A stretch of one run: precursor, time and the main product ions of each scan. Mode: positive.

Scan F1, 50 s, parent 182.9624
strong (>30%): 134.9990 153.0095 162.9938 165.0067
medium (5-30%): 105.0037 113.9640 116.9886 131.9743 137.0118 144.9833 155.0225 172.9780
weak (<5%): 142.0349

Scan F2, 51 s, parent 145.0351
strong (>30%): 122.0194
medium (5-30%): 71.0498 97.0081 99.0445
weak (<5%): 127.0392 145.0352

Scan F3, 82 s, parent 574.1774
strong (>30%): 232.0613 233.0644 365.1054 366.1088
medium (5-30%): 144.9929 185.0419 203.0527 204.0560

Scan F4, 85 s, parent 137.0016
strong (>30%): 86.0041 107.0003 116.0054
medium (5-30%): 76.9988 79.0218 95.0093 120.0016 120.0389 125.0105
weak (<5%): 108.9951 110.0351 119.0353

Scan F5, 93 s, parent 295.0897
strong (>30%): 159.0277 295.0899
medium (5-30%): 150.9508 204.9613 219.0575 234.9890 263.0639
weak (<5%): 84.9603 139.9670 180.9842 192.9584 216.9776 277.0775 281.1694

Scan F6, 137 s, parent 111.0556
strong (>30%): 94.0291 111.0555
medium (5-30%): 83.0497 83.0689

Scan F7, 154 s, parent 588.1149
strong (>30%): 136.0618 207.9915 248.9941 250.0020 262.0020 339.0260
medium (5-30%): 235.9866 267.0045 303.0050 322.0234 340.0336 393.0363 394.0439 453.0574

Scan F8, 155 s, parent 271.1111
strong (>30%): 136.0618 137.0663
medium (5-30%): 138.0613 138.0689 271.1123

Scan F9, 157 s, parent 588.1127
strong (>30%): 136.0618 207.9914 235.9865 248.9939 250.0019 262.0020 322.0228 339.0257 340.0335
medium (5-30%): 267.0044 303.0040 393.0356 394.0442 453.0564

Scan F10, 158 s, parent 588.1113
strong (>30%): 136.0619 207.9916 248.9941 250.0020 262.0020 322.0235 339.0260 340.0333
medium (5-30%): 235.9865 267.0044 303.0044 393.0366 394.0441 453.0573

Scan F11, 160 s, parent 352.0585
strong (>30%): 110.9757 128.9861 146.9965 192.0193 210.0298 246.0299 324.0614 352.0562
medium (5-30%): 84.9603 116.9862 189.0070 220.0139 234.0300 342.0722

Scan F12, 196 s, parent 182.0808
strong (>30%): 119.0494 122.0603 136.0757 182.0799
medium (5-30%): 91.0547 94.0660 111.0448 112.9675 140.0709 154.0858 163.9411 164.0705 164.1071 165.0556

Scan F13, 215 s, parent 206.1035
strong (>30%): 188.0706
medium (5-30%): 136.0618 160.0757 206.1034

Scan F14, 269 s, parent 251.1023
strong (>30%): 107.0495 136.0758 223.1077 251.1009
medium (5-30%): 87.0559 91.0546 110.0710 119.0490 145.0609 146.0601 160.0755 178.0864 219.0309 233.0919

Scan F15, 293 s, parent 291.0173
strong (>30%): 84.9602 182.9965 201.0070
medium (5-30%): 102.9706 120.9810 155.0015 173.0122 185.0123 210.9913
weak (<5%): 291.0180

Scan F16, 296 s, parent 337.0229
strong (>30%): 84.9603 182.9966 201.0071 210.9913 229.0020
medium (5-30%): 102.9707 120.9811 173.0119 291.0174
weak (<5%): 155.0017 164.9858 219.0181

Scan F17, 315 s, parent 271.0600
strong (>30%): 84.9603 271.0598
medium (5-30%): 102.9707 120.9811 243.0650 253.0489 261.0757

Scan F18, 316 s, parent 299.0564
strong (>30%): 97.0891 125.0837 276.0399 299.0565
medium (5-30%): 70.0658 72.9378 141.9953 143.0030 156.9819 160.0055 170.9978 174.9935 226.0027 258.0297

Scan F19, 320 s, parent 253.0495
strong (>30%): 84.9603
medium (5-30%): 88.0763 102.9707 120.9811 243.0649

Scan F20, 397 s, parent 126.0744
strong (>30%): 108.0446
medium (5-30%): 80.0500

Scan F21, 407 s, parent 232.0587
strong (>30%): 72.0815 73.0848 232.0605
medium (5-30%): 144.9929 161.0470 167.9744 182.0600 185.9846 190.9906 213.9229
weak (<5%): 86.0969 142.9628 154.0652 214.0850

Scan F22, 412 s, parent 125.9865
strong (>30%): 108.0446
medium (5-30%): 80.0500

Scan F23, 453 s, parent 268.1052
strong (>30%): 136.0618 223.0865 268.1069
medium (5-30%): 181.0760

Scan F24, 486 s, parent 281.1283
strong (>30%): 281.1310
medium (5-30%): 70.0658 91.0547 105.0703 107.0496 121.0650 130.0651 134.0600 136.0756 152.0706 207.1125 222.0789 263.1173 263.1748

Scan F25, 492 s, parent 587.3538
strong (>30%): 148.0757 217.1336 245.1284 273.1234 372.1916 471.2604
medium (5-30%): 70.0659 72.0815 84.0814 306.1423 443.2638 570.3281
weak (<5%): 171.1493 199.1442

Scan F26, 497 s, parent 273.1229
strong (>30%): 91.0547 121.0650 153.1022 158.0601 174.0550 209.1073 211.1230 227.1180
medium (5-30%): 72.0806 107.0608 119.0607 130.0653 136.0630 255.1154

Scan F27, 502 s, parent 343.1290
strong (>30%): 86.0970 130.0653 343.1268
medium (5-30%): 70.0658 72.0814 84.0814 121.0649 128.1072 136.0619 170.0603 213.1231 235.0867 315.1825 325.1183

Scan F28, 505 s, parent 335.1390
strong (>30%): 335.1369
medium (5-30%): 70.0658 81.0341 105.0703 111.0444 121.0650 130.0653 144.0444 144.0806 169.0761 174.0915 176.1068 191.0942
weak (<5%): 83.0498

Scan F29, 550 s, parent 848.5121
strong (>30%): 848.5153
medium (5-30%): 70.0658 85.9118 86.0971 88.8735 94.0416 138.0549 207.8817 350.1223 449.3902 528.7012 830.4965

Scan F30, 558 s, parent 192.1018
strong (>30%): 192.1007
medium (5-30%): 146.0598 146.0963 147.0679 149.0585 150.0550 150.0913 164.0703 174.0549 174.0912 175.0627
weak (<5%): 91.0547 118.0654 132.0445

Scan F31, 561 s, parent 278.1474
strong (>30%): 219.0570
medium (5-30%): 87.0447 173.0515 201.0468 238.0837

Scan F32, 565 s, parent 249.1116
strong (>30%): 79.0549 81.0341 91.0547 93.0704 95.0496 107.0495 121.0650 149.0598 203.1058 231.0971
medium (5-30%): 105.0702 139.0864 161.0960 231.1191

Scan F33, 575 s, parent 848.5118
strong (>30%): 848.5146
medium (5-30%): 120.0811 187.1127 288.2915 387.2884 497.4217 577.3799 595.3946 629.4439 647.4495 675.4449 768.4598 830.4939
weak (<5%): 337.1257

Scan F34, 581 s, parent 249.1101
strong (>30%): 249.1105
medium (5-30%): 81.0705 91.0548 93.0704 95.0132 95.0497 95.0861 105.0703 107.0860 119.0857 205.0794 207.1132 231.0591 231.1398

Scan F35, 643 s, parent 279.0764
strong (>30%): 205.0760 233.0708 251.0813 279.0744
medium (5-30%): 219.0569
weak (<5%): 81.0715 95.0871

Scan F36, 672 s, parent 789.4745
strong (>30%): 437.1934 789.4757
medium (5-30%): 237.1096 375.2176 745.4870
weak (<5%): 184.0727 185.0776 438.1959 439.2031 543.3262 771.4637

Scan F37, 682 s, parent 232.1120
strong (>30%): 149.0710
medium (5-30%): 122.0602 132.0444 150.0549 159.0553 191.1179 215.1181
weak (<5%): 81.0704 95.0860 131.0604

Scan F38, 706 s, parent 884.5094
strong (>30%): 174.0503 213.0370 214.0443 283.1648
medium (5-30%): 158.0551 172.0351 175.0537 196.0983 201.0499 202.0450 215.0473 284.1670 679.4634 812.2644

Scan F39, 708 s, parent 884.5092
strong (>30%): 174.0503 213.0373 214.0443 283.1642
medium (5-30%): 95.0860 158.0553 172.0347 175.0536 176.0556 186.0497 202.0454 215.0465 284.1678 653.3400

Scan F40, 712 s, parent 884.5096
strong (>30%): 174.0502 213.0375 214.0436 283.1641 284.1676
medium (5-30%): 158.0556 175.0543 202.0463 203.0502 215.0483 285.1727 345.3169 464.7626 736.7757

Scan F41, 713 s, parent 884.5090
strong (>30%): 174.0503 213.0372 214.0438 283.1644
medium (5-30%): 88.9979 133.0236 158.0553 175.0540 186.0499 202.0450 203.0502 215.0474 284.1677 285.1747

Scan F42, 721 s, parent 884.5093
strong (>30%): 174.0502 213.0376 214.0442 283.1645 284.1682
medium (5-30%): 79.0777 88.9977 117.0288 158.0554 175.0540 202.0450 215.0479 285.1686 453.6565

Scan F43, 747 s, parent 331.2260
strong (>30%): 71.0862 81.0705 87.0446 95.0860 107.0859 149.0961 217.1223 239.2367 313.1794 331.2253
medium (5-30%): 91.0547 119.0859 125.0963 135.1168

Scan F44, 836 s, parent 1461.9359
strong (>30%): 731.4703 732.4738
medium (5-30%): 237.1097 687.4794 713.4594 714.4648
weak (<5%): 688.4868

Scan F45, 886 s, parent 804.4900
strong (>30%): 413.2661 414.2695 804.4946
medium (5-30%): 301.1409
weak (<5%): 91.9188 302.1447

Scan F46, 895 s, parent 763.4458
strong (>30%): 745.4481 763.4404
medium (5-30%): 199.1333 200.1365 309.2789 310.2827 701.4465 719.4666
weak (<5%): 77.9244 125.0965 237.1105 284.2419 596.5840 731.4556

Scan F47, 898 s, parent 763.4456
strong (>30%): 745.4490 763.4414
medium (5-30%): 199.1335 200.1365 237.1087 309.2774 310.2824 701.4495 719.4675
weak (<5%): 408.8541 473.1107 492.7433 625.4445 731.4609

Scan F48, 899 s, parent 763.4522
strong (>30%): 745.4493 763.4419
medium (5-30%): 199.1337 237.1101 310.2821 701.4493 719.4619
weak (<5%): 75.0821 179.8919 192.7988 200.1365 554.3814 724.9498 757.4804

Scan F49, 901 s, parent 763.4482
strong (>30%): 745.4470 763.4396
medium (5-30%): 701.4520 719.4663 725.8646
weak (<5%): 103.8501 149.0586 166.9514 213.9840 230.0082 292.7679 309.8969 496.1042

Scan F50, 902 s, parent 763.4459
strong (>30%): 745.4464 763.4401
medium (5-30%): 551.3470 701.4521 719.6788 731.4426
weak (<5%): 98.1092 122.0386 237.1085 306.6688 449.0542 480.3184 513.5164 730.8902

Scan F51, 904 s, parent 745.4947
strong (>30%): 713.4597
medium (5-30%): 237.1097 585.4124 629.4021

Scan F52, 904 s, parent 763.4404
strong (>30%): 745.4504 763.4406
medium (5-30%): 107.0860 237.1107 264.1622 377.3119 719.4672 731.4439
weak (<5%): 245.8824

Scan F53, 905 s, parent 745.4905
strong (>30%): 713.4598
medium (5-30%): 237.1097 585.4127 629.4018
weak (<5%): 669.4709

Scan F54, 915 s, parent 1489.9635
strong (>30%): 713.4597 745.4864
medium (5-30%): 237.1096 585.4126 629.4022

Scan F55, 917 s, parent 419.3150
strong (>30%): 71.0862 85.1018 149.0234
weak (<5%): 89.0602

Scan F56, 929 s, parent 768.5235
strong (>30%): 90.9772 158.9641
medium (5-30%): 220.9342 224.9276 226.9517 259.0920 288.9223 292.9155 428.8906 740.4306
weak (<5%): 289.9244

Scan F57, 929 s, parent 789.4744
strong (>30%): 90.9772 158.9647 226.9521 567.3265
medium (5-30%): 72.9593 96.1256 237.1089 259.0934

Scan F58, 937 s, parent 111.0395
strong (>30%): 88.0048 97.0099
medium (5-30%): 100.0114
weak (<5%): 87.0046

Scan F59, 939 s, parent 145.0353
strong (>30%): 122.0195
medium (5-30%): 97.0081 99.0445 121.9664 145.0353

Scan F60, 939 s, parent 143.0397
strong (>30%): 79.0185 88.0237 120.0238
medium (5-30%): 70.0132 97.0081
weak (<5%): 97.0765

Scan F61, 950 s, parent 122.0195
strong (>30%): 79.0185 88.0237
medium (5-30%): 70.0133 122.0194

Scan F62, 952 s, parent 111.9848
strong (>30%): 89.0024 98.0077
medium (5-30%): 70.0658 70.9425 84.0814 88.0048 88.9529 100.0115 106.9632
weak (<5%): 94.0295 94.0658 107.0133

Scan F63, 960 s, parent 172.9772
strong (>30%): 72.9378 90.9482 107.9508 122.0195 125.9611 131.9677 148.9771 149.9789 150.0141
medium (5-30%): 89.9403 108.9587 126.9616 130.9666 167.9719

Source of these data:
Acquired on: Q Exactive
Medium: YMS
Run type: medium control
Extract: methanol
Project: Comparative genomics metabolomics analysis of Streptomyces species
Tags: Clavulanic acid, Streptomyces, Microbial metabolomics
